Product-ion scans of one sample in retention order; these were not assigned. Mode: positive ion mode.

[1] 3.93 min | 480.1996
     Mass       int
-------------------
 166.0475       216
 166.0835       213
 172.9995       176
 183.1526       208
 211.1435       190
 215.1444       581
 224.0160       203
 270.0248       299
 280.9810       315
 298.0094       325
 322.1875       202
 340.6512       189
 345.2396       173
 350.1487       525
 358.1623       179
 358.6733       334
 359.1522       250
 380.6573       173
 394.0480       277
 401.2861       366
 412.0497       254
 412.0686       347
 428.1753       202
 428.6762       222
 435.2783       312
 435.7285       618
 436.2289       274
 436.7215       171
 439.6754       182
 441.7337       179
 442.2163       198
 451.2286       166
 471.1969       232
 471.6899       544
 472.1842       178
 480.2033      1000

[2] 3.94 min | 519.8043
     Mass       int
-------------------
 155.0794       118
 165.0654        64
 166.0452        66
 169.1367       118
 181.0675        62
 185.1661      1000
 186.1683        62
 187.1086        62
 199.0701        70
 201.1284        97
 213.1630       333
 214.1683        95
 226.0853       207
 226.1203        87
 228.1302        65
 270.1848       109
 322.1956       183
 342.2067       111
 351.1595        73
 353.2172        79
 379.6703       118
 379.6892       115
 385.2147       120
 385.2436        69
 385.7173       110
 399.2495        66
 413.7334       120
 414.2433       166
 435.2653       107
 436.2765        96
 448.7777        71
 470.7737        65
 475.2591       146
 483.7299       101
 492.2532       118
 492.7431       134

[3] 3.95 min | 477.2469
     Mass       int
-------------------
 156.0337       136
 175.1237       198
 180.0624       194
 192.0644       151
 198.0822       168
 207.0737       151
 212.0885       213
 237.0914       417
 322.1819       502
 336.7016       156
 339.1681       177
 344.1803       225
 350.1411       171
 359.1666       182
 361.6933       247
 362.1904       274
 370.7084       145
 376.7011       168
 377.2072       139
 394.0454       146
 401.2739       145
 405.6532       133
 414.1722       156
 417.6967       194
 426.2206       192
 426.7171       227
 427.2259       162
 428.1674       198
 435.2264      1000
 435.7260       714
 436.2601       338
 450.2395       581
 450.7371       323
 459.2400       343
 459.7486       176
 471.2119       156

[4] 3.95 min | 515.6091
     Mass       int
-------------------
 145.0476       164
 155.0829       201
 156.1043       139
 157.1119       139
 166.0884       248
 183.1143       250
 185.1679       633
 187.1118       145
 200.1411       143
 211.1410       195
 213.1604       199
 226.1162       154
 228.1422       152
 231.1174       211
 239.1086       184
 253.1720       338
 293.1967       133
 322.1857       462
 342.1966       171
 356.1845       132
 374.6699      1000
 375.1681       303
 376.1739       132
 396.1437       135
 400.2190       141
 402.7237       132
 421.1888       164
 427.1710       132
 433.2036       152
 435.2650       468
 435.3190       199
 443.0112       132
 451.1625       139
 474.2722       141
 492.2462       517
 492.2591       509

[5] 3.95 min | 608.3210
     Mass       int
-------------------
 145.0846        61
 156.0856        54
 164.1066       104
 171.0771        58
 185.0475        66
 194.1261       159
 195.1144       113
 213.1799        55
 219.1404        59
 229.1544       356
 229.1986        66
 230.1344       141
 235.1210        67
 260.8619        56
 261.1729        75
 262.0036        67
 291.1772       123
 293.9325        72
 326.2047      1000
 327.2035       158
 327.2436        67
 371.1921        63
 435.3736        64
 436.1697        56
 453.2339        63
 467.0797        55
 473.0065        58
 474.3218        68
 483.4632        55
 491.0736        63
 504.3469        74
 504.7541        57
 526.6082        55
 531.3297        56
 543.8635        66
 562.1348        63

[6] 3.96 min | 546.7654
     Mass       int
-------------------
 146.0588       195
 147.0653       102
 149.1187        64
 154.0513       168
 157.0974        78
 159.0950       231
 171.0709        95
 187.1112        61
 188.0721      1000
 189.0816       117
 205.0982       747
 206.1092        59
 211.1483       162
 212.1462       104
 217.0892        85
 217.1209        64
 240.1320        63
 245.1285        89
 253.1354        59
 258.1480        68
 315.1529       102
 318.1700        60
 318.2046        66
 324.7769        65
 350.1839       118
 375.6879        63
 388.1844        90
 399.2069        62
 415.2278       209
 416.2366        89
 426.7906        70
 431.1901        73
 443.6504        93
 471.6891        70
 480.2201        58
 529.2716        89

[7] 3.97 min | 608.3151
     Mass       int
-------------------
 152.0778        46
 164.1118       112
 167.1199        73
 194.1203       102
 195.1122        53
 212.1349        65
 216.1265        46
 226.1076        44
 229.1554       272
 230.1325        50
 231.1409        48
 240.1390        54
 248.1435        46
 261.1540        44
 277.1617        48
 292.1787        54
 306.2222        42
 308.6695        96
 326.2101      1000
 326.2964        42
 327.2065       120
 379.4662        42
 403.4656        47
 427.7083        62
 434.1726        53
 436.7069        53
 445.7019        49
 484.2756        45
 496.2315        74
 503.9655        44
 506.7330        42
 511.5596        42
 515.5573        42
 531.3393        44
 533.2877        44
 561.2628        50

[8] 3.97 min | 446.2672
     Mass       int
-------------------
 153.0974        91
 155.1422        93
 166.0603       318
 181.0646       210
 183.1550       124
 190.8932        94
 195.1123       111
 198.1270       187
 219.1084       169
 226.1147       270
 229.1548      1000
 229.8545        89
 230.1634       331
 230.1939       152
 270.1708       152
 278.0588        89
 286.1450        91
 293.1538        98
 323.1631       109
 326.2056       568
 327.2020       146
 329.2249       136
 331.0083        91
 332.7986        89
 333.1682       111
 337.7934       121
 340.1700       348
 341.1642       141
 342.1950        98
 356.1859       132
 390.8044       116
 408.2209       126
 425.2845       162
 433.6938       108
 436.2070        93
 437.2274       129

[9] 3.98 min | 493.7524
     Mass       int
-------------------
 145.0538       277
 155.1170       289
 166.0859       298
 182.1364       200
 183.1123       200
 183.1521       195
 200.1393       368
 200.1719       173
 242.1513       241
 245.1304       177
 252.1349       209
 253.1760       218
 272.1871       173
 303.7241       166
 311.6884       168
 314.6726       705
 315.1794       466
 322.1886       423
 323.1815       527
 326.1789       250
 331.6941       191
 335.1897       173
 343.6961       180
 344.6933       234
 352.7127       446
 356.2031       205
 362.1902       198
 362.6938       170
 370.7129      1000
 370.7541       182
 371.2234       348
 385.7068       193
 386.2053       211
 435.2673       930
 436.2717       175
 460.7569       170

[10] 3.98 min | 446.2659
     Mass       int
-------------------
 146.1008        78
 154.1582       160
 166.0605       239
 167.0687        96
 183.1532        88
 195.1182       122
 198.1200       123
 201.1223       113
 215.8752        78
 223.0525        82
 226.1186       256
 227.1186       104
 229.1568      1000
 230.1587       175
 230.1748       146
 244.0951        84
 258.1018        84
 261.1652       100
 270.1675       110
 270.1908        93
 285.0294        79
 288.9736        81
 293.7209        96
 321.1925        90
 326.2054       917
 327.2087        94
 336.0966        91
 338.7797        90
 339.1826       100
 340.1674       277
 359.0590       100
 367.8355       100
 370.7741        88
 408.2206       175
 425.2431       361
 436.2396        96

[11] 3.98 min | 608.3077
     Mass       int
-------------------
 153.0694        59
 165.1108        91
 167.1153        59
 177.1066        59
 178.0874        58
 194.1228       230
 201.1291        58
 211.1447        66
 212.1253        61
 229.1580       268
 230.1297       124
 230.1786        82
 231.0928        58
 262.1337        56
 294.8319        75
 319.1112        58
 326.2065      1000
 326.3134        62
 327.0623        57
 327.2222       258
 360.1097        70
 379.9256        62
 386.2753        68
 386.6982        59
 394.4266        61
 427.0425        84
 453.4646        66
 458.2296        56
 470.7829        58
 481.5342        63
 523.2672        60
 527.2670        59
 528.6505        86
 540.9087        61
 558.7334        59
 561.2843        97

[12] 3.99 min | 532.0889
     Mass       int
-------------------
 155.1125       296
 159.0912       246
 159.1240       166
 205.0967       193
 210.0892       168
 210.1224       232
 221.1598       163
 229.1564      1000
 231.1772       185
 233.1290       168
 235.1120       174
 240.1577       177
 256.1529       367
 261.1218       249
 263.1419       224
 275.1740       174
 284.1263       168
 311.1751       202
 338.1814       193
 376.2208       265
 405.3795       166
 405.7201       569
 406.2257       257
 435.2667       166
 463.7573       227
 483.9877       180
 486.2387       204
 488.8919       168
 493.2433       497
 496.7552       229
 499.6865       238
 507.7656       362
 508.2505       191
 517.2395       166
 530.2891       323
 530.3566       168

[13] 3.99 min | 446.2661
     Mass       int
-------------------
 153.1054        86
 165.1047       104
 166.0618        99
 181.0557        77
 183.1530        94
 198.1227       116
 198.1530        57
 211.1445        96
 223.0685       100
 226.1253       177
 227.1240        61
 228.1346        58
 229.1551      1000
 230.1576       110
 231.1453        67
 243.1023        69
 244.1211        68
 252.9348        71
 267.0098        69
 276.1895        73
 279.1503        67
 307.8560        63
 318.3416        57
 325.2010        66
 326.2062       877
 327.2231       126
 328.2061        66
 339.1946        71
 340.1602       274
 341.1575        76
 341.2128        79
 408.2096        62
 425.2451        68
 425.2739        92
 426.2527        60
 436.2211        78

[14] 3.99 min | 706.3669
     Mass       int
-------------------
 162.1013       162
 163.8869       176
 166.0870       831
 173.1129       251
 183.1430       164
 198.1255       227
 200.1228       189
 201.1040       427
 209.1198       167
 211.1536       342
 226.1152       302
 226.1467       242
 229.0997       233
 237.0726       164
 242.1484       309
 313.2069       209
 339.2014       387
 341.1648       182
 342.1772      1000
 342.1982       685
 343.2022       209
 344.1798       307
 347.1714       584
 348.1629       227
 365.1830       167
 366.1867       198
 390.1642       160
 410.2369       480
 416.2165       202
 442.2675       169
 470.2490       256
 513.2966       320
 541.2719       335
 541.3115       209
 551.2274       196
 576.3444       209

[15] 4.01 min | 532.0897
     Mass       int
-------------------
 145.0508       294
 155.0806       192
 159.0971       241
 175.0889       319
 203.1322       243
 213.1550       192
 217.1309       192
 223.0784       250
 229.1523      1000
 230.1060       199
 230.1226       217
 230.1602       513
 233.1233       190
 272.1803       236
 284.1396       316
 315.0574       195
 350.1944       190
 358.1444       195
 376.2163       263
 405.7242       525
 406.2309       542
 435.2654       353
 435.7254       195
 447.0397       190
 451.2661       287
 454.3481       190
 484.1476       214
 488.9724       202
 492.7331       401
 499.3192       236
 507.7418       217
 507.7770       246
 507.8554       192
 516.7660       234
 523.2359       224
 530.2911       582

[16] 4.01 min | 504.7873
     Mass       int
-------------------
 152.1418        90
 158.1173        93
 177.1350       149
 208.8867       111
 212.0583        90
 212.1472        88
 213.0770        91
 220.1330        76
 226.1161       156
 229.1574        96
 230.1116      1000
 231.1192       120
 235.1075        91
 244.0519        96
 256.2066       107
 274.6962        87
 284.1534        79
 288.2183        87
 305.1617        88
 314.6741        99
 325.1849       110
 328.1828        81
 339.1732        79
 339.2039       113
 375.7283        94
 383.3141        88
 388.3286        76
 400.7315        82
 430.0828        78
 436.8441        85
 452.8471        78
 454.2260        84
 455.2951       140
 468.2510       108

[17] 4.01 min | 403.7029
     Mass       int
-------------------
 154.0105        94
 170.1223        94
 183.1608        94
 191.9621        90
 195.1429       100
 211.1404        92
 217.1358       405
 219.1473       491
 221.0216        92
 225.0617        98
 245.1146      1000
 246.1194       115
 247.1490       153
 254.0512        96
 254.0868       105
 254.1278        92
 265.9006        89
 276.1732       109
 280.0995       102
 280.1599       117
 288.1005       111
 296.1566       139
 302.2193        92
 302.7883       117
 312.1967       228
 312.9073        87
 316.1628       119
 318.1599       136
 318.1829       213
 320.9158       107
 322.2023        92
 349.1919       121
 359.1179       104
 364.1773       100
 371.2711        87
 392.1917        87

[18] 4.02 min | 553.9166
     Mass       int
-------------------
 152.0724       632
 158.0900       530
 183.1114       548
 187.1102       717
 200.1394       602
 219.1312       476
 226.1221       428
 226.1588       620
 230.1404       536
 231.1250       632
 244.0877       530
 244.1281       590
 264.1489       518
 326.2108       867
 374.1203       506
 402.2466       482
 406.7061       464
 424.2319       470
 425.0369       452
 426.2541       446
 435.2692       825
 436.2580       518
 459.8539       584
 467.5228       548
 473.2450       813
 494.2394       747
 497.5230       572
 506.9656      1000
 519.2322       470
 530.6677       512
 548.3403       651
 549.6379       753
 549.6964       548
 549.9663       687
 550.3224       699
 550.6249       470

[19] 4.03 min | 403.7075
     Mass       int
-------------------
 151.0919       117
 155.1168       180
 156.0232       125
 158.1452       180
 168.9909       182
 169.1006       218
 199.0944       139
 203.9659       139
 217.1351       427
 219.0453       115
 219.1509      1000
 227.1017       281
 234.0715       115
 244.0900       117
 245.1116       863
 245.9288       122
 246.1164       237
 246.1471       185
 247.1425       168
 260.1529       132
 275.1045       134
 290.8958       132
 292.1270       122
 296.1562       158
 300.1329       115
 300.1843       132
 301.1706       233
 302.1169       141
 302.1749       117
 316.1620       237
 319.3456       120
 319.9241       127
 339.1118       115
 340.6768       139
 365.1798       139
 365.2162       271

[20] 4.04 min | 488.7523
     Mass       int
-------------------
 147.0784       223
 150.0916        75
 169.1339       117
 173.1275       186
 185.1673        93
 191.1208        72
 197.1305        65
 198.1332        73
 201.1228       121
 213.1627        87
 219.1100       177
 226.1197       125
 227.1033       252
 227.1788       138
 228.1075        93
 229.1546       291
 235.1520        61
 244.1292      1000
 245.1338       150
 255.1716       159
 263.1239        61
 291.1690        65
 303.6871        66
 310.2062       117
 311.1997        83
 321.1732        61
 326.2053       183
 340.1815       127
 352.2219       107
 377.4219        72
 436.2257        91
 438.2513        63
 440.2458       150
 451.2915       140
 453.2482       101
 475.2881        67

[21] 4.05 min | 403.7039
     Mass       int
-------------------
 148.0587       103
 153.0934        82
 166.0044        96
 169.0996       347
 170.0940       101
 181.0982       148
 197.0949       122
 211.1450       129
 217.1355       233
 218.1390        85
 219.1488       266
 220.2114        85
 227.1143       135
 242.0025        85
 245.1150      1000
 246.1151       225
 247.1459       392
 261.1217       106
 264.1510        90
 272.0257        90
 279.1480        88
 283.8600        86
 287.8593        86
 291.0868       117
 296.1705        86
 300.1773       170
 312.2065       103
 312.2382        85
 318.1816       170
 321.2018        95
 332.1580        85
 337.1403       106
 347.2137        85
 349.1810        96
 357.1689        86
 392.2013        96

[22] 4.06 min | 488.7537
     Mass       int
-------------------
 147.0859        75
 164.9749        63
 166.0855        77
 166.1108        76
 173.1290       271
 197.1319        91
 198.1248        80
 204.1051        65
 213.1850        63
 227.1025       112
 227.1746       120
 229.1557       190
 242.1471        76
 244.1290      1000
 245.1360        82
 255.1677       182
 263.1749        91
 275.7135        74
 281.0469        62
 310.2237       109
 311.2051       100
 326.2045       299
 340.1667        80
 341.1564        63
 352.2149       151
 397.9011        69
 406.9078        70
 426.2108        85
 436.2682        85
 448.6600        69
 453.2507       193
 457.5394        68
 464.6925        80
 464.8174        76
 465.0598        67
 480.0617        86

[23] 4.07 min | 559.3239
     Mass       int
-------------------
 159.0979       121
 166.0851       174
 176.0781       129
 181.0601       187
 185.0849       120
 185.1670      1000
 187.1134       181
 194.1196       106
 199.0730       139
 199.1420       104
 211.1136       141
 213.1604       465
 227.0608       166
 227.0824       106
 228.1371       111
 263.1440       137
 270.0566       141
 277.1643       114
 279.8495       114
 322.1869       373
 327.2105       121
 328.1868       148
 360.2054       150
 360.2327       118
 369.7319       139
 395.4593       106
 410.8059       113
 435.2121       151
 435.2653       382
 435.3332       150
 442.7395       123
 480.6934       113
 484.3046       107
 488.4245       121
 506.2480       134
 548.3463       153

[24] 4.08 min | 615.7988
     Mass       int
-------------------
 145.0531       183
 166.0884       358
 175.1163       198
 180.0658       148
 181.0617       342
 199.0701       271
 200.1429       139
 216.1017       188
 226.0873       141
 235.1171       131
 241.0874       158
 244.0880       368
 288.2019       150
 322.1840       414
 355.1586       146
 370.7140       141
 435.2682       304
 436.2111       239
 436.2834       239
 453.2376       151
 474.2434       266
 476.7463       133
 484.7461       159
 492.2521       562
 492.7473      1000
 493.2381       433
 493.3019       177
 493.7440       442
 498.2437       193
 498.7325       180
 507.2679       180
 507.7459       422
 508.2422       311
 516.2831       136
 516.7748       168
 548.3594       146

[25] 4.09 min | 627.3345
     Mass       int
-------------------
 155.0823       278
 176.1621       119
 183.1427       133
 184.1579       132
 185.1049       117
 185.1628       477
 213.1583      1000
 214.1628       154
 217.1356       214
 233.1313       194
 245.1317       172
 270.1087       197
 300.0255       106
 310.1353       122
 312.6993       110
 361.0173       110
 376.2240       218
 436.8754       119
 439.7303       300
 440.2257       302
 453.7229       154
 455.9692       139
 472.4990       108
 483.3838       113
 508.3013       108
 512.2809       113
 512.7391       135
 517.0246       110
 521.2602       302
 521.3546       146
 521.7512       203
 521.7930       154
 522.2844       137
 528.6799       143
 541.1727       119
 556.1691       174

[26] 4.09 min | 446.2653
     Mass       int
-------------------
 163.0899        39
 165.1007        42
 181.0605       151
 181.1035        46
 183.1519       151
 184.1617        49
 195.1242        40
 198.1250        89
 211.1547        70
 212.1529        48
 213.1254        34
 213.1559        34
 226.1167       236
 227.1255        39
 229.1548      1000
 230.1540       169
 243.1197        47
 261.1552       104
 270.1797        97
 308.1562        53
 308.1917        46
 312.1672        54
 322.1840        44
 326.2064       956
 327.2067       150
 332.1942        57
 339.2013       111
 340.1635       371
 341.1607        67
 341.2053        37
 356.2062        44
 408.2246        64
 421.2361        32
 425.2440       144
 426.2876        49
 436.2288        70

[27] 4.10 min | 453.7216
     Mass       int
-------------------
 153.0690        61
 155.1199       209
 157.0696       105
 166.0898        84
 172.0603        83
 175.1148        95
 181.0634       208
 182.0449        65
 185.1001        72
 199.0670       155
 200.0504        67
 200.1367       120
 216.0953       194
 217.0820      1000
 218.0886       108
 226.0870        67
 227.0667       126
 228.0474       101
 228.1367       135
 244.0936        80
 245.0741       339
 246.0994        62
 253.1662        78
 288.2054        83
 294.1399        87
 305.1565       149
 314.6731       141
 322.1896       500
 323.1920        68
 359.1229       230
 360.1232        80
 401.2871        60
 435.2737       426
 436.2248        62
 436.2658       184
 436.7110        62

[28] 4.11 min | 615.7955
     Mass       int
-------------------
 145.0526       229
 150.0582       222
 155.1201       151
 166.0899       234
 175.1243       184
 180.0662       208
 181.0643       161
 183.1140       267
 199.0690       242
 200.1426       160
 216.0999       233
 240.1034       167
 244.0910       298
 322.1860       417
 435.2727       542
 435.7329       160
 444.7281       190
 445.2301       184
 453.2397       406
 453.7458       213
 465.7313       174
 466.2286       158
 474.2459       289
 474.7514       366
 492.2493       487
 492.7417      1000
 493.2438       265
 493.2687       217
 493.7366       227
 498.7516       158
 507.2547       371
 507.7487       651
 508.2461       386
 508.7502       204
 516.7542       385
 548.3664       186

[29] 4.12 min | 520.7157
     Mass       int
-------------------
 169.1301        73
 181.0693        79
 181.1127        99
 186.0240       101
 197.1354        93
 213.1680        76
 214.1686        72
 221.0541        66
 230.1552        68
 233.9737        67
 296.0639        86
 341.1517        78
 350.1872       140
 350.7417        69
 351.1566       107
 365.1794        65
 370.6614       179
 371.1501       108
 371.1672       143
 378.6670        83
 379.1625       116
 379.6646      1000
 380.1654       743
 380.6808       143
 385.2296        84
 388.7466        72
 397.1608        73
 397.6571        81
 409.1789       104
 421.7891        76
 422.1917        66
 436.2087        78
 482.5414        83
 496.8091        76
 507.6751        80
 518.2156        66

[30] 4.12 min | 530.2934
     Mass       int
-------------------
 151.0869        45
 155.0830       398
 156.0955        43
 157.1136        43
 163.0955        44
 179.9990        61
 181.0033        49
 181.0920        48
 204.9933        43
 211.1505        51
 229.0078        47
 229.1552      1000
 230.1613       210
 242.0889        49
 255.1306        51
 284.1427        46
 292.1242        45
 299.2539        49
 299.6884        43
 304.0252        43
 318.0405        51
 318.1338        54
 326.2713        58
 331.0074        47
 340.7491        51
 344.8430        46
 352.7476        77
 353.6504        50
 399.6594        81
 413.2231        52
 415.2125        50
 426.1507        43
 439.1614        54
 469.9554        47
 474.7751        46
 507.2626        83

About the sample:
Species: Pseudomonas psychrophila
Medium: 10% cheese curd agar
Extract: acetonitrile
Method: Bruker compact qTOF, 90% methanol
Strain: JB418
Study: 20200311 Pseudomonas psychrophila sp JB418 MS2
